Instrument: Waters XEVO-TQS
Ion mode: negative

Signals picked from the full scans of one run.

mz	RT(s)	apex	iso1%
339.109	37	1.1e7	-
270.803	42	1.3e8	-
254.990	42	1.3e8	-
254.926	42	1.3e8	-
254.862	42	1.3e8	-
254.798	42	1.3e8	-
254.734	42	1.3e8	-
254.670	42	1.3e8	-
253.069	42	1.3e8	-
252.941	42	1.3e8	-
252.749	42	1.3e8	-
252.685	42	1.3e8	-
255.118	42	1.3e8	-
255.054	42	1.3e8	-
255.182	42	1.3e8	-
255.246	42	1.3e8	-
255.310	42	1.3e8	-
255.374	42	1.3e8	-
255.438	42	1.3e8	-
255.502	42	1.3e8	-
255.566	42	1.3e8	-
269.138	42	1.3e8	-
269.074	42	1.3e8	-
268.946	42	1.3e8	-
268.882	42	1.3e8	-
269.010	42	1.3e8	-
269.202	42	1.3e8	-
254.606	42	1.3e8	-
268.818	42	1.3e8	-
268.754	42	1.2e8	-
255.630	42	1.2e8	-
227.206	42	1.0e8	-
227.014	42	1.0e8	-
227.142	42	9.8e7	-
256.270	42	9.4e7	-
226.950	42	9.4e7	-
256.206	42	9.3e7	-
227.270	42	9.2e7	-
227.078	42	9.1e7	-
268.690	42	9.0e7	-
227.334	42	8.8e7	-
226.886	42	8.7e7	-
255.694	42	8.7e7	-
256.078	42	8.5e7	-
256.014	42	8.5e7	-
255.886	42	8.4e7	-
256.334	42	8.3e7	-
255.758	42	8.0e7	-
255.950	42	7.8e7	-
226.822	42	7.3e7	-
283.094	42	7.2e7	-
283.222	42	7.2e7	-
283.030	42	7.0e7	-
283.286	42	6.9e7	-
226.758	42	6.8e7	-
268.626	42	6.7e7	-
241.098	42	6.2e7	-
282.966	42	6.2e7	-
282.902	42	6.1e7	-
256.462	42	6.1e7	-
283.350	42	6.1e7	-
281.173	42	6.0e7	-
282.838	42	5.9e7	-
283.158	42	5.9e7	-
254.542	42	5.6e7	-
283.414	42	5.4e7	-
283.478	42	5.4e7	-
282.774	42	5.0e7	-
240.778	42	4.5e7	-
282.710	42	4.4e7	-
256.526	42	4.1e7	-
283.542	42	3.8e7	-
282.646	42	3.3e7	-
121.058	42	3.0e7	-
121.122	42	2.7e7	-
121.186	42	2.7e7	-
120.994	42	2.6e7	-
120.866	42	2.6e7	-
121.250	42	2.5e7	-
120.930	42	2.4e7	-
283.606	42	2.2e7	-
297.178	42	2.2e7	-
297.242	42	2.2e7	-
120.674	42	2.0e7	-
257.103	42	1.9e7	-
297.114	42	1.9e7	-
282.582	42	1.8e7	-
297.050	42	1.8e7	-
120.738	42	1.8e7	-
121.314	42	1.8e7	-
297.306	42	1.7e7	-
296.794	42	1.6e7	-
296.922	42	1.6e7	-
256.718	42	1.5e7	-
256.847	42	1.5e7	-
296.730	42	1.5e7	-
296.986	42	1.4e7	-
283.862	42	1.4e7	-
283.670	42	1.4e7	-
296.858	42	1.4e7	-
283.734	42	1.3e7	-
283.926	42	1.3e7	-
120.610	42	1.3e7	-
297.370	42	1.3e7	-
353.064	42	1.3e7	-
283.990	42	1.3e7	-
296.666	42	1.3e7	-
120.546	42	1.2e7	-
297.434	42	1.2e7	-
284.438	42	1.1e7	-
120.802	45	2.5e7	-
200.765	45	1.1e7	-
178.806	56	2.7e7	-
179.190	56	2.5e7	-
179.062	56	2.5e7	-
179.126	56	2.5e7	-
178.934	56	2.4e7	-
178.870	56	2.2e7	-
178.678	56	2.1e7	-
62.027	56	1.6e7	-
61.963	56	1.6e7	-
61.771	56	1.6e7	-
61.835	56	1.5e7	-
62.155	56	1.4e7	-
61.707	56	1.4e7	-
178.550	56	1.4e7	-
61.899	56	1.4e7	-
61.643	56	1.3e7	-
62.219	56	1.2e7	-
62.091	75	1.4e7	-
135.719	80	1.5e7	-
135.655	80	1.4e7	-
135.847	80	1.4e7	-
136.104	80	1.4e7	-
136.168	80	1.4e7	-
136.232	80	1.2e7	-
136.040	83	1.5e7	-
135.975	83	1.5e7	-
135.911	83	1.3e7	-
135.783	83	1.3e7	-
133.863	99	3.3e7	-
133.991	99	3.0e7	-
133.927	99	3.0e7	-
134.055	99	2.9e7	-
134.119	99	2.8e7	-
133.799	99	2.7e7	-
134.183	99	2.7e7	-
133.671	99	2.4e7	-
133.735	99	2.4e7	-
134.247	99	2.2e7	-
133.607	99	1.9e7	-
134.311	99	1.9e7	-
133.543	99	1.4e7	-
450.173	114	1.1e7	-
209.920	133	5.6e7	-
209.664	133	5.2e7	-
209.600	133	4.4e7	-
197.692	133	2.7e7	-
197.885	133	2.6e7	-
197.821	133	2.6e7	-
195.516	133	2.4e7	-
198.013	133	2.4e7	-
195.388	133	1.6e7	-
198.077	133	1.6e7	-
197.308	133	1.4e7	-
199.549	133	1.2e7	-
199.933	133	1.1e7	-
209.856	136	5.3e7	-
210.048	136	5.2e7	-
210.112	136	5.1e7	-
210.176	136	4.0e7	-
209.536	136	3.5e7	-
197.756	136	2.6e7	-
195.964	136	2.6e7	-
195.708	136	2.5e7	-
197.628	136	2.5e7	-
195.836	136	2.4e7	-
183.032	136	2.4e7	-
195.900	136	2.4e7	-
182.904	136	2.3e7	-
195.772	136	2.3e7	-
197.564	136	2.3e7	-
197.500	136	2.3e7	-
197.949	136	2.2e7	-
182.776	136	2.2e7	-
195.644	136	2.0e7	-
195.580	136	2.0e7	-
196.028	136	2.0e7	-
197.436	136	1.9e7	-
195.452	136	1.8e7	-
197.372	136	1.7e7	-
196.092	136	1.3e7	-
195.324	136	1.2e7	-
199.997	136	1.1e7	-
199.805	136	1.1e7	-
199.741	136	1.1e7	-
199.677	136	1.1e7	-
199.869	136	1.1e7	-
162.801	138	1.6e7	-
162.865	138	1.5e7	-
160.688	138	1.3e7	-
162.929	138	1.3e7	-
160.752	138	1.3e7	-
162.609	138	1.2e7	-
160.624	138	1.1e7	-
162.673	138	1.1e7	-
162.545	138	1.1e7	-
162.993	138	1.1e7	-
183.096	159	2.8e7	-
182.584	159	2.8e7	-
183.160	159	2.4e7	-
184.952	159	1.3e7	-
155.758	159	1.3e7	-
160.816	159	1.3e7	-
160.880	159	1.2e7	-
156.015	159	1.2e7	-
155.951	159	1.2e7	-
155.694	159	1.2e7	-
161.008	159	1.1e7	-
155.566	159	1.1e7	-
155.630	159	1.1e7	-
209.664	162	4.6e7	-
209.920	162	4.5e7	-
209.856	162	4.4e7	-
209.728	162	3.9e7	-
210.112	162	3.8e7	-
182.776	162	3.4e7	-
182.840	162	3.1e7	-
182.904	162	3.1e7	-
197.949	162	3.0e7	-
183.032	162	2.9e7	-
195.900	162	2.8e7	-
195.836	162	2.7e7	-
182.712	162	2.6e7	-
182.648	162	2.4e7	-
195.580	162	2.2e7	-
182.520	162	2.1e7	-
195.964	162	2.0e7	-
196.028	162	1.8e7	-
197.308	162	1.7e7	-
195.452	162	1.6e7	-
195.388	162	1.6e7	-
183.224	162	1.6e7	-
196.092	162	1.4e7	-
195.260	162	1.2e7	-
199.549	162	1.2e7	-
199.613	162	1.2e7	-
185.144	162	1.1e7	-
197.244	162	1.1e7	-
184.824	162	1.1e7	-
197.821	165	2.9e7	-
198.013	165	2.6e7	-
197.756	165	2.6e7	-
197.692	165	2.5e7	-
195.772	165	2.4e7	-
195.644	165	2.3e7	-
199.741	165	1.5e7	-
197.628	167	3.4e7	-
197.885	167	3.0e7	-
197.564	167	2.8e7	-
197.500	167	2.4e7	-
195.708	167	2.2e7	-
197.436	167	2.0e7	-
195.516	167	1.9e7	-
198.077	167	1.7e7	-
195.324	167	1.6e7	-
178.998	167	1.5e7	-
199.677	167	1.5e7	-
199.933	167	1.5e7	-
199.805	167	1.3e7	-
199.421	167	1.1e7	-
197.372	170	2.0e7	-
199.869	170	1.4e7	-
255.438	170	1.1e7	-
255.374	172	1.6e7	-
255.566	172	1.4e7	-
255.310	172	1.4e7	-
255.630	172	1.3e7	-
255.502	172	1.2e7	-
255.822	172	1.2e7	-
255.694	172	1.1e7	-
257.679	172	1.1e7	-
179.318	172	1.1e7	-
178.742	178	1.3e7	-
178.934	178	1.3e7	-
178.678	180	1.1e7	-
179.190	183	1.3e7	-
179.126	186	1.5e7	-
178.870	188	1.3e7	-
179.254	194	1.3e7	-
217.219	199	1.6e7	-
179.062	199	1.4e7	-
216.963	204	2.0e7	-
217.027	204	1.6e7	-
217.091	204	1.4e7	-
178.806	204	1.3e7	-
216.642	204	1.3e7	-
216.899	207	1.6e7	-
216.771	207	1.6e7	-
216.707	207	1.5e7	-
216.835	207	1.5e7	-
217.155	207	1.3e7	-
164.978	215	9.1e7	-
164.914	215	8.7e7	-
165.042	215	8.5e7	-
164.786	215	8.5e7	-
165.106	215	8.4e7	-
165.234	215	7.6e7	-
164.850	215	7.4e7	-
164.722	215	7.0e7	-
165.170	215	6.8e7	-
164.658	215	5.9e7	-
164.593	215	5.8e7	-
165.298	215	5.4e7	-
164.529	215	4.4e7	-
120.866	215	3.3e7	-
121.058	215	3.2e7	-
164.465	215	3.1e7	-
120.994	215	3.1e7	-
121.186	215	3.0e7	-
121.122	215	3.0e7	-
165.362	215	2.9e7	-
120.930	215	2.8e7	-
120.738	215	2.7e7	-
121.250	215	2.5e7	-
120.674	215	2.3e7	-
120.802	215	2.3e7	-
120.610	215	2.0e7	-
120.546	215	1.6e7	-
121.314	215	1.5e7	-
165.426	215	1.4e7	-
164.401	215	1.2e7	-
165.938	215	1.1e7	-
156.847	257	4.7e7	-
156.911	257	4.5e7	-
157.039	257	4.0e7	-
156.975	257	3.9e7	-
157.167	257	3.7e7	-
156.783	257	3.6e7	-
156.655	257	3.4e7	-
157.103	257	3.3e7	-
156.591	257	2.7e7	-
156.527	257	2.6e7	-
450.430	257	1.2e7	-
450.878	257	1.1e7	-
216.642	265	1.3e7	-
217.219	265	1.2e7	-
217.091	267	1.4e7	-
217.027	270	1.9e7	-
216.707	270	1.7e7	-
216.771	270	1.7e7	-
216.835	270	1.6e7	-
216.963	270	1.6e7	-
216.578	270	1.3e7	-
217.155	273	1.7e7	-
216.899	273	1.6e7	-
305.052	291	1.3e8	-
304.988	291	1.3e8	-
304.924	291	1.3e8	-
469.249	291	1.3e8	-
304.860	291	1.3e8	-
550.928	291	1.3e8	-
469.185	291	1.3e8	-
304.796	291	1.3e8	-
550.352	291	1.3e8	-
304.732	291	1.3e8	-
469.121	291	1.3e8	-
304.668	291	1.3e8	-
304.604	291	1.3e8	-
304.540	291	1.3e8	-
469.057	291	1.3e8	-
468.993	291	1.3e8	-
468.929	291	1.3e8	-
386.608	291	1.3e8	-
386.544	291	1.3e8	-
386.480	291	1.3e8	-
468.865	291	1.3e8	-
305.116	291	1.3e8	-
387.248	291	1.3e8	-
387.184	291	1.3e8	-
387.120	291	1.3e8	-
141.225	291	1.3e8	-
387.056	291	1.3e8	-
141.161	291	1.3e8	-
141.097	291	1.3e8	-
386.992	291	1.3e8	-
386.928	291	1.3e8	-
141.033	291	1.3e8	-
140.969	291	1.3e8	-
140.905	291	1.3e8	-
386.864	291	1.3e8	-
140.841	291	1.3e8	-
140.777	291	1.3e8	-
140.713	291	1.3e8	-
386.800	291	1.3e8	-
140.649	291	1.3e8	-
386.736	291	1.3e8	-
632.476	291	1.3e8	-
386.672	291	1.3e8	-
305.180	291	1.3e8	-
